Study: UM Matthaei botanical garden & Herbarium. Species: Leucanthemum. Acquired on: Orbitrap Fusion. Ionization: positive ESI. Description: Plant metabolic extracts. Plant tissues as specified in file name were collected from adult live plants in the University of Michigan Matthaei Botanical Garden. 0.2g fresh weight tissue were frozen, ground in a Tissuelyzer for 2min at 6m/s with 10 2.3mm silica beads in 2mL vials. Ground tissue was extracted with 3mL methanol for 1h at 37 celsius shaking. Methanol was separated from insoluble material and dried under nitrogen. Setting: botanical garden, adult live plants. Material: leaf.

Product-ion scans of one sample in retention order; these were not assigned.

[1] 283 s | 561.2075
203.0523:5 287.1229:2 301.1773:3 305.1351:25 363.1765:14 385.1448:6 399.1547:3 467.1883:100 525.2300:52 561.2064:52

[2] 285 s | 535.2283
287.0548:3 343.1722:2 373.0908:2 425.2141:15 455.2223:2 499.2508:100 535.2283:18

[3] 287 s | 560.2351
97.0651:15 136.0617:100 241.1063:7 250.1295:12 294.1202:9 376.1610:8 394.1710:9 420.1490:5 438.1616:13 560.2328:13

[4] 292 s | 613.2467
59.9960:6 72.0232:6 167.0694:11 330.1088:16 334.8088:10 365.1930:66 474.6682:6 569.2586:60 613.2438:100

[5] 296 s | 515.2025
201.0365:5 243.1362:6 301.1776:5 339.1418:7 421.1830:100 433.2183:3 440.3606:3 443.9569:3 479.2248:64 515.1970:56

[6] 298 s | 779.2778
204.0652:8 259.1066:3 301.1179:44 319.1285:100 337.1392:19 339.1344:5 411.1172:5

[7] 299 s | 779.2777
204.0651:8 214.1165:2 259.1083:4 301.1179:38 319.1286:100 337.1391:24 386.6600:2 411.1189:5 747.3959:2

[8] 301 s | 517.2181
201.0371:7 245.1510:12 303.1925:8 337.1062:4 341.1567:6 423.1984:100 481.2404:58 517.2173:44

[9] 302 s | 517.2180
201.0369:7 245.1510:10 303.1926:8 305.0805:3 337.1062:4 341.1559:4 421.1837:3 423.1985:100 481.2404:54 517.2168:47

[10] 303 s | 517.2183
423.1984:100 435.2361:3 481.2404:44 517.2171:65

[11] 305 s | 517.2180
319.1878:5 341.1568:4 423.1983:100 435.2334:3 481.2405:59 517.2172:68

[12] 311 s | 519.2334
263.1618:2 271.0598:35 343.1718:5 425.2141:100 483.2560:55 519.2323:40

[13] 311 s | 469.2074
81.0703:46 85.0289:36 93.0702:41 95.0860:42 121.1012:29 127.0389:33 135.1168:100 175.1477:28 185.1323:28 221.1539:49

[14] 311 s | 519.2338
263.1615:2 271.0598:20 343.1725:5 425.2141:100 483.2559:52 519.2324:43

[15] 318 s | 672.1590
136.0617:17 152.0565:17 341.0326:14 359.0424:60 377.0541:10 401.0522:8 485.0740:20 631.1328:43 649.1447:100 672.1605:8

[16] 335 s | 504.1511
127.0389:8 145.0490:6 197.0595:16 203.1795:18 215.0700:59 256.0964:100 289.0526:7 364.1087:10 418.1180:8 460.1258:26

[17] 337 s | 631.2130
245.0625:20 285.1824:42 347.1822:76 383.1561:9 427.1577:10 471.1469:11 509.2344:12 551.2448:90 595.2369:100 631.2147:85

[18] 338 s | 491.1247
165.0910:3 219.0178:13 237.0273:13 243.0692:8 261.0797:20 285.0797:9 303.0902:7 405.1217:100 447.1325:25 491.1283:5

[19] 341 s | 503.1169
227.0515:7 237.0519:13 245.0634:45 255.0631:14 271.0417:7 289.0526:100 334.8621:14 417.1143:16 459.1255:59 459.1702:21

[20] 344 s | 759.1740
184.0738:24 307.0575:100 389.1045:6 431.1164:22 437.3284:5 475.1026:12 613.4557:6 673.1754:16 715.1898:21 759.1714:15

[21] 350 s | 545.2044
105.0338:30 120.0809:11 134.0601:11 146.0600:100 162.0547:56 203.0814:70 282.1121:17 307.1077:13 327.1322:12 339.1342:9

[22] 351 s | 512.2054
156.8951:5 291.0586:7 334.8522:15 334.8956:16 512.2023:100

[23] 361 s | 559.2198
105.0338:23 120.0812:11 146.0599:100 148.0755:30 176.0705:31 203.0813:69 265.0849:7 282.1117:11 321.1215:10 384.1558:12

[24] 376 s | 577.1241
81.0705:6 127.0388:9 145.0504:6 334.8941:11 334.9308:16 347.0802:52 365.0914:34 389.0901:100 407.1031:8 515.4178:7

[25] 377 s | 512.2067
79.9189:20 113.8777:24 170.9600:25 192.0874:27 227.0825:27 326.1607:62 468.2620:49 476.2287:100

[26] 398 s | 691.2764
105.0337:36 136.0759:8 174.0911:100 202.0859:54 345.1445:3 347.1367:7 433.1763:2

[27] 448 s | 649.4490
131.1067:5 177.0882:92 193.1194:35 207.0986:53 223.1299:100 253.1403:65 269.1716:9 283.1504:5 299.1821:8 369.2243:5

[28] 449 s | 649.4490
131.1069:4 177.0882:88 193.1195:35 207.0987:50 223.1299:100 253.1404:61 269.1715:8 283.1513:4 299.1822:8 369.2236:5

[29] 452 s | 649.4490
59.0500:4 131.1068:5 177.0882:100 193.1195:39 207.0986:61 223.1299:98 253.1404:58 269.1716:8 299.1823:8 369.2231:5

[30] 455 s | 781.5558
184.0732:100 185.0767:13 781.5551:20

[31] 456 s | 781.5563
184.0731:100 185.0766:13 781.5543:19

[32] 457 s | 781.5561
124.9998:2 184.0732:100 185.0767:13 781.5543:19

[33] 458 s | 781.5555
184.0731:100 185.0766:13 781.5537:18

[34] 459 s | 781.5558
124.9998:2 184.0731:100 185.0766:13 781.5536:21

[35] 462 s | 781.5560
184.0732:100 185.0767:13 781.5545:19

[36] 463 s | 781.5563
184.0731:100 185.0767:13 781.5537:18

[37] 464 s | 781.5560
184.0731:100 185.0766:13 781.5537:18

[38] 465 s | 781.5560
124.9998:2 184.0731:100 185.0766:13 781.5541:19

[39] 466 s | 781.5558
184.0731:100 185.0767:13 781.5539:19

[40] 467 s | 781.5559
184.0731:100 185.0766:13 781.5538:20

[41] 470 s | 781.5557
184.0731:100 185.0766:13 781.5539:19

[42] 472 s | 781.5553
184.0731:100 185.0766:13 781.5528:19

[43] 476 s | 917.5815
503.2441:18 551.2659:80 552.2781:35 565.2441:29 579.2619:55 607.2544:35 621.2542:20 639.2803:100 885.5496:28 917.5753:52

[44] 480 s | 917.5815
503.2438:16 551.2664:78 552.2776:35 565.2439:26 579.2618:59 607.2545:37 621.2571:16 639.2801:100 885.5494:29 917.5750:55

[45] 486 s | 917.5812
503.2433:17 551.2659:80 552.2775:34 565.2438:28 579.2620:56 607.2545:37 621.2574:17 639.2803:100 885.5523:31 917.5734:52

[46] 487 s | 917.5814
503.2440:16 551.2663:75 552.2783:31 565.2441:28 579.2615:58 607.2550:35 621.2472:18 639.2798:100 885.5507:31 917.5739:56

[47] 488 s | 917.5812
503.2429:18 551.2658:77 552.2783:31 565.2440:27 579.2618:56 607.2543:34 621.2490:18 639.2808:100 885.5512:28 917.5746:51

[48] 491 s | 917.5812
503.2443:16 551.2659:76 552.2775:32 565.2440:31 579.2625:55 607.2546:33 621.2519:16 639.2808:100 885.5497:28 917.5745:53

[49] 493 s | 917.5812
503.2437:15 551.2662:84 552.2776:34 565.2440:28 579.2620:56 607.2545:34 621.2513:16 639.2804:100 885.5504:30 917.5739:54

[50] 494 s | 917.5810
503.2443:15 551.2664:83 552.2778:36 565.2443:27 579.2620:60 607.2545:39 621.2512:17 639.2803:100 885.5508:28 917.5756:56

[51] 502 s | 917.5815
503.2440:17 551.2662:78 552.2781:32 565.2442:26 579.2623:51 607.2552:33 621.2465:15 639.2806:100 885.5510:33 917.5757:59

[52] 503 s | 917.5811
503.2428:16 551.2661:75 552.2785:33 565.2437:29 579.2621:54 607.2548:35 621.2531:17 639.2803:100 885.5521:26 917.5730:51

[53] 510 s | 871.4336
298.9514:20 313.2732:74 333.1506:100 335.2578:54 354.9773:25 372.9896:47 593.2789:36 611.2160:45 615.1893:29 633.1995:30

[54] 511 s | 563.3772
131.1071:6 177.0882:96 193.1195:11 207.0986:100 223.1299:50 253.1402:74 283.1510:27 299.1820:5 329.1923:24 369.2237:5

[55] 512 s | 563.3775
131.1063:4 177.0882:97 193.1196:9 207.0987:100 223.1299:48 253.1402:72 283.1513:21 299.1814:5 329.1936:20 369.2248:7

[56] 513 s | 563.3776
131.1063:6 177.0882:94 193.1194:12 207.0986:100 223.1299:52 253.1406:72 283.1507:28 299.1832:5 329.1920:18 369.2272:3

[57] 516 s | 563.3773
177.0881:96 193.1201:7 207.0987:100 223.1297:50 253.1405:64 283.1519:24 299.1825:7 329.1924:16 335.0054:17 396.3547:5
